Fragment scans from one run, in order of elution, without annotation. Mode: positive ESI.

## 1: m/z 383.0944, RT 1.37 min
{383.0911, 1.00}|{221.0788, 0.05}|{252.1345, 0.04}|{103.0389, 0.04}|{97.0284, 0.04}|
{163.0606, 0.04}|{87.0440, 0.03}|{159.9317, 0.03}|{220.0719, 0.03}|{152.9530, 0.03}

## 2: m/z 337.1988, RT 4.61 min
{337.1978, 1.00}|{319.1877, 0.03}|{95.0855, 0.03}|{123.0804, 0.02}|{125.0960, 0.02}|
{93.0699, 0.02}|{99.0441, 0.02}|{109.0647, 0.02}|{81.0698, 0.02}|{107.0855, 0.02}

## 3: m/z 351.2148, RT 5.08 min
{351.2140, 1.00}|{333.2050, 0.07}|{99.0440, 0.06}|{95.0854, 0.06}|{107.0854, 0.05}|
{123.0803, 0.04}|{125.0962, 0.04}|{315.1951, 0.04}|{93.0697, 0.04}|{121.1012, 0.04}

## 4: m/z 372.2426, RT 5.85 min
{372.2427, 1.00}|{268.2631, 0.13}|{269.2664, 0.03}|{356.2105, 0.01}|{357.2183, 0.01}

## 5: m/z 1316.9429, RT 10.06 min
{1316.9442, 1.00}|{1315.9412, 0.85}

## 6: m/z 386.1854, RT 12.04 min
{358.1909, 1.00}|{359.1941, 0.16}|{386.1841, 0.11}|{90.9766, 0.03}|{87.0440, 0.01}

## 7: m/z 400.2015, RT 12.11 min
{372.2068, 1.00}|{311.2939, 0.69}|{400.1990, 0.24}|{373.2100, 0.15}|{283.2631, 0.11}|
{312.2967, 0.06}|{372.1696, 0.05}|{90.9766, 0.05}|{310.2826, 0.04}|{184.8886, 0.04}

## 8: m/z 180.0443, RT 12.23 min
{116.9718, 1.00}|{56.9650, 0.80}|{139.9878, 0.65}|{97.9913, 0.41}|{116.0018, 0.23}|
{113.9636, 0.20}|{111.9682, 0.17}|{131.9742, 0.10}|{129.9788, 0.08}|{98.9610, 0.07}

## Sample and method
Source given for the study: built environment
Instrument: Q Exactive
Setting: office building
Surface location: floor_addIfOfficeOrLab
Method: C18 positive ESI Q Exactive Plus
Extract: 50% ethanol
Material: vinyl surface swab
Dataset: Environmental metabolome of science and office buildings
